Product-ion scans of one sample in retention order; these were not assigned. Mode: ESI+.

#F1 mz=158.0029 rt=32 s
  125.003 : 100
  106.992 : 96
  97.008 : 57
  78.998 : 25
  158.003 : 3
  130.008 : 1
  111.969 : 1
  148.018 : 1

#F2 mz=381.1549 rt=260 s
  363.148 : 100
  345.134 : 81
  317.140 : 78
  299.128 : 69
  364.142 : 59
  271.133 : 57
  257.117 : 50
  229.122 : 49
  335.150 : 44
  346.132 : 42
  243.102 : 41
  317.102 : 41
  215.107 : 40
  173.096 : 40
  187.112 : 40
  227.107 : 36
  281.118 : 35
  253.123 : 35
  327.123 : 34
  271.097 : 34
  201.091 : 34
  243.138 : 33
  239.107 : 32
  211.112 : 32
  303.125 : 31
  289.141 : 31
  109.065 : 31
  275.128 : 31

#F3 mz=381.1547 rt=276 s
  317.139 : 100
  381.158 : 92
  363.147 : 92
  345.134 : 77
  299.128 : 74
  271.133 : 73
  229.122 : 54
  335.151 : 49
  364.139 : 48
  257.116 : 45
  215.107 : 40
  243.138 : 40
  289.144 : 39
  303.124 : 39
  157.101 : 37
  173.096 : 36
  346.133 : 36
  275.129 : 34
  253.122 : 34
  187.112 : 33
  211.112 : 33
  327.124 : 33
  239.108 : 32
  199.111 : 32
  171.117 : 32
  243.101 : 31
  203.107 : 30
  201.091 : 30

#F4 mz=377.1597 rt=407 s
  377.158 : 100
  359.185 : 41
  359.148 : 35
  331.154 : 34
  313.143 : 32
  313.180 : 32
  341.175 : 30
  341.138 : 24
  157.101 : 22
  331.190 : 22
  285.149 : 21
  295.169 : 20
  267.138 : 19
  119.086 : 19
  171.117 : 19
  271.134 : 19
  299.164 : 18
  229.122 : 18
  225.128 : 18
  145.101 : 18
  271.167 : 17
  253.122 : 17
  211.112 : 17
  109.065 : 16
  159.117 : 16
  295.133 : 16
  197.132 : 16
  107.086 : 16

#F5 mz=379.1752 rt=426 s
  379.173 : 100
  315.159 : 83
  361.164 : 82
  362.166 : 77
  343.154 : 73
  297.149 : 58
  333.170 : 52
  344.157 : 46
  287.165 : 44
  301.144 : 43
  119.086 : 43
  213.127 : 42
  241.123 : 42
  255.138 : 41
  157.101 : 39
  145.101 : 38
  361.203 : 37
  269.154 : 37
  107.086 : 35
  109.065 : 34
  187.112 : 34
  173.096 : 33
  171.117 : 33
  133.101 : 32
  159.117 : 32
  316.162 : 32
  319.155 : 32
  121.101 : 32

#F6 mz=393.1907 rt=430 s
  393.195 : 100
  375.180 : 84
  329.174 : 65
  357.169 : 59
  376.183 : 49
  311.164 : 47
  269.154 : 42
  119.086 : 40
  283.169 : 38
  95.086 : 38
  297.148 : 38
  358.172 : 37
  315.159 : 36
  171.117 : 35
  161.096 : 35
  109.065 : 34
  375.135 : 34
  133.101 : 34
  157.101 : 34
  347.185 : 34
  105.070 : 32
  287.164 : 31
  255.139 : 31
  93.070 : 31
  173.096 : 30
  107.086 : 30
  145.102 : 29
  149.096 : 29

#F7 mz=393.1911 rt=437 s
  393.195 : 100
  375.180 : 96
  329.175 : 78
  357.169 : 64
  376.184 : 60
  315.160 : 54
  269.154 : 50
  358.171 : 47
  311.165 : 45
  119.086 : 41
  107.086 : 38
  133.102 : 38
  297.149 : 37
  283.169 : 36
  95.086 : 36
  145.101 : 36
  347.185 : 35
  177.091 : 35
  171.117 : 34
  123.081 : 34
  255.139 : 33
  105.070 : 32
  189.092 : 32
  93.071 : 32
  197.132 : 32
  157.101 : 31
  121.102 : 31
  229.122 : 31

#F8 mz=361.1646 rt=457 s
  361.163 : 100
  343.154 : 32
  315.158 : 31
  343.191 : 28
  297.149 : 26
  135.081 : 23
  255.138 : 22
  109.065 : 20
  325.143 : 20
  269.154 : 17
  283.133 : 17
  213.128 : 16
  253.159 : 16
  107.086 : 15
  315.196 : 15
  171.117 : 15
  297.185 : 15
  161.096 : 14
  119.086 : 14
  241.123 : 14
  157.101 : 14
  237.129 : 13
  325.180 : 13
  251.144 : 13
  301.144 : 13
  197.132 : 13
  183.117 : 12
  227.143 : 12

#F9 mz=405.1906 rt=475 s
  405.189 : 100
  387.223 : 30
  387.174 : 29
  388.181 : 28
  107.086 : 27
  359.185 : 27
  157.101 : 22
  145.102 : 22
  327.159 : 22
  369.169 : 21
  369.206 : 20
  121.101 : 20
  119.086 : 20
  173.096 : 19
  171.118 : 19
  281.154 : 18
  341.175 : 18
  173.133 : 18
  95.086 : 18
  185.133 : 18
  135.081 : 18
  243.139 : 17
  203.107 : 17
  297.186 : 17
  187.112 : 16
  147.117 : 16
  105.070 : 16
  175.112 : 16

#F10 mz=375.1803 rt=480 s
  375.179 : 100
  357.169 : 24
  329.175 : 23
  357.207 : 17
  311.164 : 17
  107.086 : 14
  311.201 : 14
  283.170 : 13
  159.117 : 13
  339.195 : 12
  119.086 : 12
  339.163 : 12
  269.154 : 11
  255.138 : 11
  95.086 : 11
  315.160 : 11
  297.149 : 10
  173.096 : 10
  145.102 : 10
  133.102 : 10
  199.112 : 10
  169.101 : 10
  171.117 : 9
  123.081 : 9
  81.071 : 9
  157.101 : 9
  161.096 : 9
  213.128 : 9

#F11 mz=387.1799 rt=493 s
  387.178 : 100
  369.167 : 20
  369.209 : 15
  341.174 : 12
  323.164 : 12
  107.086 : 11
  119.086 : 11
  133.102 : 10
  185.132 : 10
  159.117 : 10
  323.201 : 10
  93.070 : 10
  143.086 : 10
  183.117 : 10
  187.112 : 9
  121.101 : 9
  195.117 : 9
  327.159 : 9
  157.101 : 9
  341.212 : 9
  295.170 : 8
  281.154 : 8
  334.210 : 8
  149.096 : 8
  123.081 : 8
  109.065 : 8
  351.158 : 8
  151.075 : 8

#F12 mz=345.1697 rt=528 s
  345.168 : 100
  299.164 : 33
  327.158 : 31
  327.196 : 29
  281.154 : 22
  285.149 : 19
  95.086 : 19
  171.117 : 17
  107.086 : 16
  225.127 : 16
  81.070 : 16
  145.101 : 15
  157.101 : 15
  211.112 : 15
  119.086 : 15
  253.159 : 14
  239.143 : 14
  197.133 : 14
  211.148 : 13
  299.201 : 13
  159.117 : 13
  109.101 : 13
  133.101 : 13
  169.101 : 13
  105.070 : 12
  121.101 : 12
  93.070 : 12
  195.117 : 12

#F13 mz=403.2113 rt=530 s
  403.216 : 100
  385.201 : 55
  119.086 : 35
  367.148 : 31
  145.101 : 30
  133.101 : 30
  121.101 : 29
  339.196 : 29
  107.086 : 25
  357.207 : 24
  161.096 : 24
  109.065 : 23
  95.086 : 23
  325.180 : 23
  171.117 : 22
  105.070 : 22
  81.071 : 22
  159.117 : 21
  123.081 : 21
  209.132 : 21
  321.186 : 21
  147.081 : 20
  157.102 : 20
  149.097 : 20
  135.081 : 20
  367.190 : 20
  109.102 : 20
  205.123 : 19

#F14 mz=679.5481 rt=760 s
  679.549 : 100
  379.284 : 13
  323.257 : 10
  501.073 : 4
  135.968 : 3

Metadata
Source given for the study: environmental samples
Acquired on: Q Exactive
Preparation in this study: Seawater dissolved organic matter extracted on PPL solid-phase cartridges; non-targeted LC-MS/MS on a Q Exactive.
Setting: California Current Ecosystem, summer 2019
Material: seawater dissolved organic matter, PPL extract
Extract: PPL solid-phase extraction
Title: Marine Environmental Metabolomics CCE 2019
